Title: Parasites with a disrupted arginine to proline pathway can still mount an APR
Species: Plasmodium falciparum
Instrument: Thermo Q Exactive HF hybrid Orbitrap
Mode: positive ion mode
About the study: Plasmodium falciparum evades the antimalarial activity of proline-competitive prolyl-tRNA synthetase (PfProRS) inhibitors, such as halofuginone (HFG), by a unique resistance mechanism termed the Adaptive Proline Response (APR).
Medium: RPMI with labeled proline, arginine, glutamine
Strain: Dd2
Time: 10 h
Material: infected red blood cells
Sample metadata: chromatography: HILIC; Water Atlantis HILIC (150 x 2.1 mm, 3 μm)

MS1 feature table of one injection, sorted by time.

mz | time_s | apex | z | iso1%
127.073 | 379 | 8.3e5 | 1 | 4
100.075 | 379 | 2.9e6 | 1 | 7
235.180 | 379 | 1.2e6 | - | -
127.073 | 379 | 9.3e5 | 1 | 3
146.980 | 379 | 9.2e5 | - | -
199.188 | 379 | 6.3e5 | 1 | 6
196.169 | 380 | 3.3e6 | - | -
170.081 | 380 | 8.9e5 | 1 | 9
187.225 | 381 | 2.0e6 | - | -
172.133 | 381 | 5.2e5 | - | -
158.027 | 382 | 1.6e6 | - | -
146.980 | 382 | 7.4e5 | - | -
127.073 | 382 | 4.5e5 | - | -
502.292 | 382 | 5.4e5 | 1 | 30
158.027 | 382 | 1.7e6 | - | -
100.075 | 383 | 2.9e6 | - | -
236.114 | 384 | 6.8e5 | 1 | 11
124.087 | 385 | 1.8e6 | - | -
156.138 | 385 | 3.6e5 | - | -
187.225 | 385 | 1.8e6 | - | -
158.027 | 386 | 1.6e6 | - | -
74.096 | 386 | 8.5e5 | - | -
203.052 | 386 | 8.4e5 | - | -
156.138 | 386 | 4.1e5 | 1 | 10
165.113 | 387 | 8.8e5 | - | -
171.149 | 387 | 3.7e5 | - | -
100.075 | 387 | 2.9e6 | - | -
158.027 | 387 | 1.6e6 | - | -
144.982 | 387 | 1.2e6 | - | -
187.225 | 388 | 1.8e6 | - | -
194.115 | 388 | 6.4e5 | - | -
197.173 | 388 | 4.5e5 | 1 | 9
194.154 | 388 | 3.5e5 | - | -
124.087 | 388 | 2.1e6 | - | -
130.159 | 388 | 1.4e6 | - | -
165.113 | 388 | 1.1e6 | - | -
144.982 | 388 | 1.1e6 | - | -
171.149 | 388 | 4.3e5 | - | -
203.052 | 389 | 1.6e6 | 1 | 7
172.133 | 389 | 5.0e5 | - | -
158.027 | 389 | 1.7e6 | - | -
124.087 | 389 | 2.0e6 | - | -
118.065 | 389 | 6.5e5 | - | -
203.052 | 389 | 1.3e6 | - | -
171.149 | 390 | 4.8e5 | - | -
293.083 | 390 | 9.3e5 | 1 | 9
248.200 | 390 | 6.1e5 | 1 | 17
195.036 | 391 | 1.8e6 | - | -
100.075 | 391 | 3.0e6 | - | -
158.027 | 392 | 1.8e6 | 1 | 8
141.000 | 392 | 6.2e5 | - | -
100.075 | 393 | 3.0e6 | - | -
118.065 | 393 | 6.2e5 | - | -
197.173 | 393 | 4.5e5 | - | -
165.113 | 393 | 1.4e6 | 1 | 9
102.128 | 393 | 7.4e5 | - | -
194.115 | 393 | 6.6e5 | - | -
171.149 | 393 | 6.5e5 | 1 | 11
163.133 | 393 | 4.4e5 | - | -
118.065 | 394 | 6.1e5 | - | -
100.075 | 395 | 3.1e6 | - | -
171.149 | 395 | 6.4e5 | - | -
118.065 | 395 | 5.7e5 | - | -
141.000 | 395 | 6.7e5 | - | -
74.096 | 396 | 1.1e6 | - | -
172.133 | 396 | 6.0e5 | - | -
100.112 | 397 | 5.1e5 | - | -
197.173 | 397 | 4.2e5 | - | -
116.107 | 397 | 4.5e5 | - | -
143.118 | 397 | 8.0e5 | - | -
74.096 | 398 | 1.2e6 | 1 | 5
101.071 | 398 | 7.4e5 | - | -
194.115 | 398 | 4.5e5 | - | -
158.027 | 398 | 1.5e6 | - | -
118.065 | 398 | 5.8e5 | - | -
141.000 | 398 | 5.9e5 | - | -
100.075 | 399 | 2.8e6 | - | -
158.027 | 399 | 1.8e6 | - | -
172.133 | 399 | 4.8e5 | - | -
187.225 | 399 | 1.1e6 | - | -
140.143 | 399 | 5.5e5 | - | -
792.588 | 400 | 3.5e5 | - | -
766.572 | 400 | 2.1e6 | 1 | 50
158.027 | 400 | 1.4e6 | - | -
187.225 | 400 | 1.3e6 | - | -
184.073 | 400 | 5.6e5 | - | -
114.066 | 400 | 5.2e5 | - | -
144.982 | 400 | 5.3e5 | - | -
124.087 | 401 | 3.4e6 | - | -
100.075 | 401 | 2.5e6 | - | -
794.603 | 401 | 8.0e5 | 1 | 52
796.618 | 401 | 4.6e5 | - | -
114.066 | 401 | 6.7e5 | 1 | 7
86.950 | 401 | 4.6e5 | - | -
796.583 | 402 | 1.0e6 | 1 | 49
140.143 | 402 | 8.0e5 | - | -
288.289 | 402 | 7.4e5 | - | -
794.567 | 402 | 6.5e5 | 1 | 45
130.159 | 402 | 5.9e5 | - | -
770.604 | 402 | 5.2e5 | 1 | 50
772.619 | 402 | 5.0e5 | 1 | 58
87.062 | 402 | 3.8e5 | - | -
86.950 | 402 | 7.8e5 | - | -
87.622 | 402 | 5.3e5 | - | -
86.951 | 402 | 4.6e5 | - | -
87.062 | 403 | 3.8e5 | - | -
187.225 | 403 | 8.8e5 | - | -
118.065 | 403 | 5.8e5 | - | -
87.398 | 403 | 1.0e6 | - | -
188.070 | 403 | 8.3e5 | 1 | 11
798.598 | 403 | 4.6e5 | 1 | 52
100.075 | 403 | 2.3e6 | - | -
768.588 | 403 | 1.3e6 | 1 | 57
205.097 | 403 | 1.2e6 | 1 | 14
744.589 | 404 | 2.7e6 | 1 | 43
778.536 | 404 | 3.9e5 | 1 | 55
158.027 | 404 | 1.6e6 | - | -
87.174 | 404 | 7.3e5 | - | -
742.573 | 404 | 1.4e6 | 1 | 41
87.622 | 404 | 2.2e6 | - | -
100.075 | 404 | 1.8e6 | - | -
87.398 | 404 | 1.8e6 | - | -
87.734 | 404 | 1.1e6 | - | -
87.510 | 404 | 8.8e5 | - | -
197.151 | 404 | 5.9e5 | 2 | 14
87.511 | 404 | 5.6e5 | - | -
196.648 | 404 | 4.6e5 | 1 | 18
197.154 | 404 | 3.8e5 | 2 | 21
196.650 | 404 | 3.5e5 | 1 | 23
87.623 | 405 | 2.1e6 | - | -
87.399 | 405 | 1.8e6 | - | -
791.622 | 405 | 1.7e6 | - | -
87.399 | 405 | 1.1e6 | - | -
87.174 | 405 | 8.5e5 | - | -
428.372 | 405 | 2.5e6 | 1 | 31
87.286 | 405 | 3.9e5 | - | -
87.735 | 405 | 5.8e5 | - | -
87.175 | 405 | 5.1e5 | - | -
84.508 | 406 | 3.3e6 | - | -
100.075 | 406 | 1.9e6 | - | -
730.572 | 406 | 1.0e6 | 1 | 37
770.566 | 406 | 8.1e5 | 1 | 50
86.065 | 406 | 3.9e5 | - | -
764.593 | 407 | 4.4e5 | - | -
184.073 | 407 | 3.3e6 | - | -
100.075 | 407 | 1.8e6 | - | -
84.620 | 407 | 1.6e6 | - | -
761.544 | 407 | 7.4e5 | - | -
84.619 | 408 | 3.1e6 | - | -
190.144 | 408 | 1.9e6 | 2 | 12
190.146 | 408 | 1.4e6 | 2 | 16
190.394 | 408 | 9.1e5 | - | -
84.731 | 408 | 7.3e5 | - | -
190.397 | 408 | 6.7e5 | - | -
84.284 | 408 | 2.0e6 | - | -
84.731 | 408 | 9.1e5 | - | -
189.640 | 408 | 5.5e5 | - | -
186.221 | 408 | 3.1e6 | - | -
84.395 | 408 | 8.9e5 | - | -
84.620 | 409 | 2.8e6 | - | -
84.284 | 409 | 1.9e6 | - | -
764.606 | 409 | 1.7e6 | 1 | 19
189.643 | 409 | 4.1e5 | - | -
82.951 | 409 | 3.8e5 | - | -
744.552 | 409 | 2.9e6 | 1 | 47
84.620 | 409 | 2.0e6 | - | -
82.950 | 409 | 5.2e5 | - | -
768.549 | 409 | 3.8e5 | - | -
81.617 | 410 | 2.2e6 | - | -
81.393 | 410 | 1.5e6 | - | -
754.534 | 410 | 1.4e6 | 1 | 43
81.394 | 410 | 9.4e5 | - | -
81.505 | 410 | 6.4e5 | - | -
81.505 | 410 | 4.1e5 | - | -
183.136 | 410 | 3.9e5 | - | -
196.169 | 410 | 1.9e6 | - | -
124.087 | 410 | 1.8e6 | - | -
158.027 | 410 | 1.2e6 | - | -
81.617 | 410 | 2.5e6 | - | -
81.618 | 410 | 1.6e6 | - | -
81.729 | 410 | 1.1e6 | - | -
81.729 | 410 | 7.4e5 | - | -
742.535 | 410 | 6.7e5 | 1 | 52
183.640 | 410 | 6.5e5 | 2 | 15
183.642 | 410 | 5.1e5 | 2 | 19
718.572 | 411 | 3.8e5 | - | -
74.096 | 411 | 4.8e5 | - | -
774.563 | 411 | 6.5e5 | - | -
718.536 | 412 | 2.8e6 | 1 | 43
728.520 | 412 | 1.9e6 | 1 | 42
101.071 | 412 | 6.8e5 | - | -
100.075 | 413 | 2.4e6 | 1 | 7
138.127 | 413 | 7.7e5 | - | -
258.169 | 413 | 5.8e5 | 1 | 17
702.505 | 413 | 5.0e5 | 1 | 39
124.087 | 413 | 2.9e6 | 1 | 8
78.503 | 413 | 5.2e5 | - | -
726.503 | 413 | 4.9e5 | 1 | 38
78.503 | 413 | 3.6e5 | - | -
775.566 | 413 | 3.6e5 | - | -
